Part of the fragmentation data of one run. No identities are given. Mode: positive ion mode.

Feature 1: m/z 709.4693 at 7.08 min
564.344 4.6%
709.469 100.0%

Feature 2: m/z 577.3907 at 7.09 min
142.938 4.2%
311.124 11.2%
312.127 3.7%
432.262 3.0%
432.772 4.3%
577.391 100.0%

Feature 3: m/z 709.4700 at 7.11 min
133.088 1.6%
564.334 1.6%
709.469 100.0%

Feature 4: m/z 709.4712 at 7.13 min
133.085 1.6%
709.471 100.0%

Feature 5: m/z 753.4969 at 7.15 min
177.112 1.2%
753.497 100.0%

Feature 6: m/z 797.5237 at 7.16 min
797.524 100.0%
798.009 1.5%

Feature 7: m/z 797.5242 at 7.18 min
795.538 2.4%
797.524 100.0%

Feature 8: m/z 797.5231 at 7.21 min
795.538 3.3%
797.523 100.0%

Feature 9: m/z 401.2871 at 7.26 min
282.276 13.3%
283.281 3.4%
401.287 100.0%

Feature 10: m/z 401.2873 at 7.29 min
282.279 100.0%
283.280 19.4%
296.296 6.1%
401.287 86.0%

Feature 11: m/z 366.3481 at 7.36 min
128.116 3.0%
282.279 100.0%
283.283 17.4%
308.294 3.1%
366.347 30.5%

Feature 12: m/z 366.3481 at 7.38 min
282.279 100.0%
283.282 25.6%
366.348 29.7%

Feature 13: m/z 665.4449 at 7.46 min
355.152 6.9%
665.444 100.0%

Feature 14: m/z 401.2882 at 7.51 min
136.921 1.2%
296.296 48.5%
297.298 15.1%
298.301 2.3%
401.288 100.0%

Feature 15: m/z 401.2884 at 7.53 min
136.922 1.7%
282.281 2.6%
296.296 42.3%
297.299 17.8%
298.303 1.8%
401.288 100.0%

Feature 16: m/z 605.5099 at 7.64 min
146.119 12.2%
190.144 15.1%
234.168 5.9%
296.207 100.0%
297.212 18.4%
298.215 3.6%
310.311 82.3%
311.315 21.8%
312.316 3.3%
398.366 4.5%
605.511 18.5%

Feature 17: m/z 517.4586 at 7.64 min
102.092 8.8%
146.119 6.3%
190.143 3.1%
208.155 56.6%
209.158 5.3%
310.311 100.0%
311.313 24.9%
312.317 4.1%
517.454 4.7%

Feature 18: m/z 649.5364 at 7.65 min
146.119 5.8%
190.145 11.4%
234.172 6.4%
278.196 4.1%
310.310 61.3%
311.314 14.9%
312.312 2.7%
340.233 100.0%
341.237 18.0%
342.234 3.9%
442.398 4.8%
649.538 16.6%

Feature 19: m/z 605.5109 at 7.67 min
146.119 9.5%
190.143 8.9%
234.169 4.7%
296.207 100.0%
297.213 12.1%
310.311 87.5%
311.313 24.0%
312.316 5.9%
398.362 4.6%
605.510 13.6%

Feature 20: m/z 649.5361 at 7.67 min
146.116 4.5%
190.145 15.0%
234.170 8.3%
278.198 7.2%
309.279 4.4%
310.311 58.4%
311.311 13.6%
312.316 3.4%
340.233 100.0%
341.235 16.7%
398.363 4.6%
649.534 10.5%

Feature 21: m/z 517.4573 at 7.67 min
146.116 7.3%
208.155 56.0%
209.156 6.8%
310.311 100.0%
311.313 33.7%
515.443 5.4%
517.456 7.4%

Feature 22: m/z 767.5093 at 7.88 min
227.202 4.7%
443.202 9.8%
767.509 100.0%

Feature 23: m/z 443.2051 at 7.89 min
121.068 5.4%
142.942 18.7%
310.309 5.1%
363.249 7.1%
443.205 100.0%

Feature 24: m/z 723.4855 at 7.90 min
723.485 100.0%

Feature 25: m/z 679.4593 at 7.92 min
632.303 3.3%
679.457 100.0%

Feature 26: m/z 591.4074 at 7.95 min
385.291 1.9%
591.408 100.0%

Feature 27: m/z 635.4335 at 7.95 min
635.434 100.0%

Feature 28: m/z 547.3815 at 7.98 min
545.352 2.4%
547.382 100.0%

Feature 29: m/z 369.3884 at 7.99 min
109.101 2.0%
324.330 100.0%
324.919 4.6%
325.331 59.4%
326.333 6.0%
369.386 29.8%

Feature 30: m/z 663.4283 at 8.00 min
133.086 1.4%
177.115 1.5%
227.202 1.3%
228.202 2.2%
229.208 1.5%
310.314 1.5%
354.246 1.9%
663.429 100.0%

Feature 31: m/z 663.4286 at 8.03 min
177.120 5.5%
247.203 5.9%
291.229 4.1%
309.275 5.0%
339.156 4.6%
354.249 4.6%
369.174 6.3%
371.164 6.3%
663.428 100.0%

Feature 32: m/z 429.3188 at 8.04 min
310.310 13.2%
429.319 100.0%

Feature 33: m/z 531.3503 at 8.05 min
133.088 1.3%
142.937 1.2%
227.200 1.0%
228.202 0.8%
331.171 0.9%
411.308 2.5%
412.312 1.1%
428.405 1.1%
451.299 2.2%
529.312 1.8%
531.350 100.0%

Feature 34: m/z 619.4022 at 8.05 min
133.084 4.7%
177.110 6.2%
516.465 5.8%
619.403 100.0%

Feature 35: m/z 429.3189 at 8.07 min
310.310 22.0%
311.313 8.1%
429.319 100.0%

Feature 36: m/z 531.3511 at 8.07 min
133.085 1.4%
142.939 2.1%
331.172 1.2%
384.383 1.2%
411.310 4.3%
412.310 1.9%
451.296 1.6%
529.368 1.3%
531.350 100.0%

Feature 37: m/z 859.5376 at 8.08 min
429.322 4.8%
531.257 4.2%
688.430 2.3%
859.536 100.0%

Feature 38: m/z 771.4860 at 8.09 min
767.990 1.3%
771.486 100.0%

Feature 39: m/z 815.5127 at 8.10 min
133.083 2.1%
815.512 100.0%

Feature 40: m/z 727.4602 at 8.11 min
292.230 0.7%
727.459 100.0%

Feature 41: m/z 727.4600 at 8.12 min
133.087 0.8%
177.120 0.6%
247.206 0.8%
293.238 0.8%
641.351 0.6%
642.355 0.7%
724.509 0.6%
725.393 0.6%
727.459 100.0%

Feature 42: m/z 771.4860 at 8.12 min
133.084 1.3%
177.109 1.0%
247.205 1.0%
685.382 0.7%
768.513 0.9%
771.485 100.0%

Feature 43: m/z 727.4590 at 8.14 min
133.086 0.6%
292.236 0.6%
727.459 100.0%

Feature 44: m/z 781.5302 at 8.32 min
133.087 0.5%
781.530 100.0%

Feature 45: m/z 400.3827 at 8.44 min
311.298 100.0%
311.875 4.1%
312.299 59.4%
313.302 5.4%
400.380 24.6%

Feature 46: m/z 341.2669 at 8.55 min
106.087 12.6%
283.262 14.9%
326.304 5.5%
341.266 100.0%

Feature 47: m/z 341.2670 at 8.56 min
106.085 9.5%
283.263 15.3%
326.303 3.5%
341.267 100.0%

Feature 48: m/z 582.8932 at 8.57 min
117.091 29.3%
124.082 27.4%
133.086 100.0%
144.077 35.6%
177.112 80.5%
221.139 37.2%
289.163 30.0%
333.188 58.8%
375.197 28.6%
377.213 34.0%
419.223 30.5%
443.298 27.7%
463.253 26.7%

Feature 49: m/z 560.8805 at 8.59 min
117.091 14.3%
124.080 17.6%
133.087 100.0%
134.088 16.5%
144.077 41.4%
155.099 16.0%
166.090 36.0%
177.113 40.6%
188.103 19.6%
209.118 16.1%
221.140 26.9%
261.218 25.7%
289.166 30.2%
306.249 14.0%
333.187 59.8%
377.213 29.0%
413.285 12.9%
525.287 15.7%

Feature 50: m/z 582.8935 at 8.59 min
133.086 80.4%
144.076 41.7%
166.091 53.3%
177.114 100.0%
289.167 48.6%
377.213 60.3%

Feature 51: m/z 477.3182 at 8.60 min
191.121 1.8%
337.164 3.8%
399.308 28.8%
400.312 6.4%
433.198 2.3%
474.351 2.4%
475.812 2.4%
477.318 100.0%

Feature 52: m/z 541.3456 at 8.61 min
133.086 3.9%
144.079 3.6%
166.090 2.9%
177.112 4.7%
188.105 1.7%
221.140 1.7%
287.147 1.5%
289.165 2.2%
331.174 1.2%
333.188 3.1%
375.203 1.8%
377.213 3.8%
419.226 1.5%
421.242 1.6%
479.249 1.3%
482.273 1.3%
538.837 1.2%
541.345 100.0%

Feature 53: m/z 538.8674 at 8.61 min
102.068 21.1%
124.079 18.3%
133.087 100.0%
144.077 56.0%
166.090 27.6%
177.114 46.3%
188.103 15.8%
221.137 17.0%
265.163 15.4%
289.161 28.7%
333.188 64.1%
377.216 38.8%
378.214 11.8%
399.266 17.9%
399.305 12.7%
413.287 16.7%
419.230 11.9%

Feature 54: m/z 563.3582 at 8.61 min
133.086 3.7%
144.077 6.1%
177.115 4.0%
305.249 2.2%
333.188 3.5%
377.211 3.1%
560.849 2.8%
561.398 8.7%
563.357 100.0%

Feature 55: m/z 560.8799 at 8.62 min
117.093 26.5%
133.086 100.0%
144.075 69.9%
165.091 29.3%
166.087 36.5%
175.095 50.2%
177.111 55.6%
221.139 46.4%
261.220 31.1%
333.189 36.7%
377.213 52.3%
558.019 37.5%
558.352 29.3%
559.373 38.8%

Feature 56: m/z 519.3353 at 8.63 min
102.066 1.2%
124.078 1.6%
133.086 4.9%
134.093 1.0%
144.076 3.2%
146.095 1.1%
166.089 1.6%
177.112 3.8%
188.100 1.3%
221.140 1.6%
243.120 1.2%
289.161 1.0%
333.187 2.8%
377.211 2.6%
413.281 1.3%
419.231 1.5%
421.245 2.4%
516.318 1.5%
516.828 1.1%
517.370 4.0%
519.332 100.0%

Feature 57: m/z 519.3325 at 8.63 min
102.067 1.8%
124.081 1.8%
133.086 5.2%
144.077 4.7%
166.090 3.4%
177.114 2.6%
210.116 1.2%
221.140 1.4%
243.119 1.6%
289.161 2.3%
331.178 1.4%
333.187 5.6%
377.213 3.5%
381.185 1.3%
399.277 1.3%
421.240 1.5%
443.330 1.1%
444.295 1.1%
516.327 1.8%
516.823 2.6%
517.370 2.3%
519.332 100.0%

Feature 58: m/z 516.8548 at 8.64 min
133.086 100.0%
144.077 70.9%
155.100 15.6%
166.090 29.7%
177.113 92.3%
188.101 27.3%
221.138 30.6%
289.161 38.6%
333.190 55.1%
334.197 16.4%
377.217 58.4%
391.190 14.0%
399.270 14.9%
413.287 14.3%
419.231 23.4%
515.322 13.1%

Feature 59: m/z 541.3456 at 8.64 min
133.086 7.6%
144.077 6.5%
166.091 3.3%
177.113 6.3%
221.140 2.5%
283.262 2.5%
311.296 4.5%
333.189 6.6%
377.217 5.6%
399.283 3.1%
419.224 2.6%
421.240 2.5%
525.282 2.4%
538.842 3.5%
539.349 2.8%
541.344 100.0%

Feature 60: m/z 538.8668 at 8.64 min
133.086 72.8%
144.077 100.0%
166.090 42.2%
177.112 72.8%
188.099 40.1%
221.138 54.0%
227.200 37.6%
289.160 99.0%
333.186 55.8%
377.215 36.9%
399.308 42.8%
413.283 50.5%

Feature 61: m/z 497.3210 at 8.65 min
133.086 7.7%
144.078 1.8%
155.097 1.4%
166.089 1.5%
177.113 7.3%
178.117 1.2%
221.138 1.2%
289.162 1.6%
331.178 1.2%
333.186 3.7%
334.195 1.4%
375.195 1.4%
377.214 2.4%
399.272 1.7%
413.285 1.4%
419.224 1.1%
481.261 1.9%
494.311 2.3%
494.815 1.5%
495.315 1.1%
497.319 100.0%

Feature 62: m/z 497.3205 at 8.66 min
133.087 8.0%
134.089 1.2%
144.077 7.9%
166.090 2.5%
177.112 7.1%
178.115 1.5%
221.139 1.6%
289.160 2.7%
333.187 4.0%
375.196 1.4%
377.214 3.1%
385.249 1.5%
413.286 1.4%
419.228 1.1%
481.259 1.4%
494.310 2.0%
494.807 1.8%
497.319 100.0%

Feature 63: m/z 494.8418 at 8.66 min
102.068 30.3%
131.073 19.2%
133.087 100.0%
144.077 42.9%
155.103 18.8%
166.092 54.4%
177.112 81.7%
178.119 17.5%
188.105 30.9%
221.141 38.2%
287.144 16.9%
289.164 47.9%
333.189 81.7%
334.190 25.2%
375.202 28.7%
377.216 48.6%
419.226 28.3%
421.247 18.3%
435.218 15.2%
443.296 18.4%
481.262 33.0%

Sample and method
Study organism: Homo sapiens
Acquired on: maXis
Preparation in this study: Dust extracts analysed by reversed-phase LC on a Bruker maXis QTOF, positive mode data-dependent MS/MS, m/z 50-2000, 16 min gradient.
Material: child mattress dust
Health: no asthma
Title: Mattress Dust
